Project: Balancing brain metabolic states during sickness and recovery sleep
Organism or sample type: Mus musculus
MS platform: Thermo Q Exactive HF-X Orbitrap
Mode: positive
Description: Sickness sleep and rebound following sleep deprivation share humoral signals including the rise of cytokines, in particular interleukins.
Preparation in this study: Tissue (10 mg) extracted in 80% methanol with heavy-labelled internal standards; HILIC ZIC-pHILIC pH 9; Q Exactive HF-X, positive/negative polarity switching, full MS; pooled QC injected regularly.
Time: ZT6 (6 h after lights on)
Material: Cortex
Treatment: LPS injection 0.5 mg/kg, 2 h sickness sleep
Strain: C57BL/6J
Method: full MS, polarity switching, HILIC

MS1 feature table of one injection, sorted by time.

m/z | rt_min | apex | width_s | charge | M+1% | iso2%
193.9978 | 8.29 | 1.1e6 | 37 | - | - | -
187.0601 | 8.29 | 7.1e5 | 11 | - | - | -
198.9531 | 8.29 | 6.6e5 | 13 | - | - | -
223.0811 | 8.29 | 4.7e5 | 12 | - | - | -
85.0284 | 8.29 | 3.0e5 | 30 | - | - | -
380.9718 | 8.29 | 2.4e5 | 10 | - | - | -
364.1168 | 8.31 | 1.3e6 | 19 | - | - | -
298.0392 | 8.31 | 6.1e5 | 10 | - | - | -
199.0212 | 8.31 | 5.8e5 | 10 | - | - | -
97.0284 | 8.31 | 5.6e5 | 12 | - | - | -
233.1495 | 8.31 | 4.4e5 | 9 | - | - | -
155.1066 | 8.31 | 3.6e5 | 71 | - | - | -
302.9946 | 8.31 | 3.5e5 | 8 | - | - | -
240.1076 | 8.31 | 2.7e5 | 13 | - | - | -
255.0164 | 8.31 | 2.4e5 | 10 | - | - | -
127.0389 | 8.31 | 2.4e5 | 24 | - | - | -
360.1494 | 8.32 | 8.6e5 | 10 | - | - | -
168.0767 | 8.32 | 5.0e5 | 9 | - | - | -
263.0021 | 8.32 | 3.4e5 | 9 | - | - | -
276.9984 | 8.32 | 2.9e5 | 7 | - | - | -
265.0849 | 8.34 | 2.3e6 | 9 | 1 | 9 | -
212.0892 | 8.34 | 1.4e6 | 15 | - | - | -
213.0948 | 8.34 | 9.3e5 | 69 | - | - | -
361.0567 | 8.34 | 5.8e5 | 8 | - | - | -
383.0386 | 8.34 | 4.0e5 | 8 | - | - | -
574.0938 | 8.34 | 3.6e5 | 7 | - | - | -
309.0940 | 8.34 | 3.1e5 | 18 | - | - | -
220.0814 | 8.34 | 2.7e5 | 8 | - | - | -
104.0685 | 8.34 | 2.4e5 | 16 | - | - | -
118.1226 | 8.36 | 1.3e6 | 16 | 1 | 10 | -
212.1207 | 8.36 | 1.2e6 | 6 | - | - | -
84.0444 | 8.36 | 7.6e5 | 10 | - | - | -
141.0182 | 8.36 | 6.3e5 | 12 | - | - | -
480.1148 | 8.36 | 5.7e5 | 7 | - | - | -
304.0830 | 8.36 | 4.8e5 | 6 | - | - | -
129.0181 | 8.36 | 4.4e5 | 12 | - | - | -
161.0920 | 8.36 | 2.7e5 | 10 | - | - | -
284.0794 | 8.36 | 2.6e5 | 11 | - | - | -
245.0800 | 8.38 | 2.1e6 | 8 | - | - | -
148.0038 | 8.38 | 1.9e6 | 7 | - | - | -
296.0972 | 8.38 | 1.3e6 | 9 | - | - | -
194.0659 | 8.38 | 1.2e6 | 13 | - | - | -
95.0127 | 8.38 | 7.2e5 | 12 | - | - | -
124.0790 | 8.38 | 4.5e5 | 9 | - | - | -
301.1078 | 8.38 | 3.6e5 | 6 | - | - | -
127.0801 | 8.38 | 2.8e5 | 7 | - | - | -
104.0794 | 8.38 | 2.4e5 | 24 | - | - | -
107.0653 | 8.40 | 4.6e6 | 9 | - | - | -
143.0484 | 8.40 | 2.6e6 | 3 | - | - | -
78.0671 | 8.40 | 2.2e6 | 9 | - | - | -
124.0726 | 8.40 | 1.8e6 | 9 | - | - | -
398.0327 | 8.40 | 7.5e5 | 4 | - | - | -
523.0471 | 8.40 | 7.3e5 | 6 | - | - | -
495.1088 | 8.40 | 7.1e5 | 6 | - | - | -
250.0904 | 8.40 | 6.4e5 | 7 | - | - | -
276.1915 | 8.40 | 4.8e5 | 8 | - | - | -
121.0625 | 8.40 | 4.1e5 | 9 | - | - | -
301.9854 | 8.40 | 3.7e5 | 8 | - | - | -
167.1066 | 8.40 | 3.0e5 | 39 | - | - | -
331.1527 | 8.40 | 2.9e5 | 9 | - | - | -
212.1061 | 8.40 | 2.6e5 | 12 | - | - | -
773.0763 | 8.42 | 1.0e6 | 6 | - | - | -
120.0682 | 8.42 | 9.8e5 | 3 | - | - | -
620.1233 | 8.42 | 5.2e5 | 4 | - | - | -
247.1286 | 8.42 | 5.0e5 | 8 | - | - | -
298.0966 | 8.42 | 3.0e5 | 7 | - | - | -
241.1293 | 8.44 | 3.5e6 | 9 | - | - | -
212.0902 | 8.44 | 1.3e6 | 9 | - | - | -
391.2837 | 8.44 | 4.0e5 | 123 | - | - | -
346.1063 | 8.44 | 4.0e5 | 20 | - | - | -
119.0855 | 8.44 | 3.8e5 | 46 | - | - | -
249.1846 | 8.44 | 3.5e5 | 45 | - | - | -
552.0827 | 8.44 | 2.7e5 | 6 | - | - | -
170.0576 | 8.45 | 5.0e6 | 9 | - | - | -
152.1281 | 8.45 | 1.6e6 | 176 | - | - | -
250.0854 | 8.45 | 3.5e5 | 7 | - | - | -
205.1182 | 8.45 | 3.5e5 | 6 | - | - | -
259.1066 | 8.47 | 2.6e6 | 7 | - | - | -
751.0942 | 8.47 | 2.0e6 | 16 | - | - | -
98.9839 | 8.47 | 1.1e6 | 9 | - | - | -
442.1276 | 8.47 | 1.1e6 | 8 | - | - | -
753.0908 | 8.47 | 5.8e5 | 13 | - | - | -
97.0648 | 8.47 | 3.0e5 | 8 | - | - | -
124.9998 | 8.49 | 3.5e6 | 3 | - | - | -
688.5871 | 8.49 | 1.6e6 | 8 | 1 | 51 | -
768.1202 | 8.49 | 1.3e6 | 9 | - | - | -
83.0603 | 8.49 | 9.2e5 | 74 | - | - | -
634.5932 | 8.49 | 8.7e5 | 10 | 2 | 54 | -
129.0210 | 8.49 | 8.1e5 | 11 | - | - | -
626.5811 | 8.49 | 4.9e5 | 6 | - | - | -
242.1325 | 8.49 | 3.7e5 | 9 | - | - | -
503.0609 | 8.51 | 1.0e6 | 13 | - | - | -
697.1003 | 8.51 | 9.5e5 | 10 | 1 | 65 | -
174.0761 | 8.51 | 7.2e5 | 7 | - | - | -
329.0046 | 8.51 | 6.4e5 | 126 | - | - | -
440.0607 | 8.51 | 6.3e5 | 7 | - | - | -
126.0190 | 8.53 | 6.0e6 | 7 | - | - | -
127.0212 | 8.53 | 5.7e6 | 11 | - | - | -
108.0112 | 8.53 | 3.5e6 | 7 | - | - | -
258.0851 | 8.53 | 1.8e6 | 10 | - | - | -
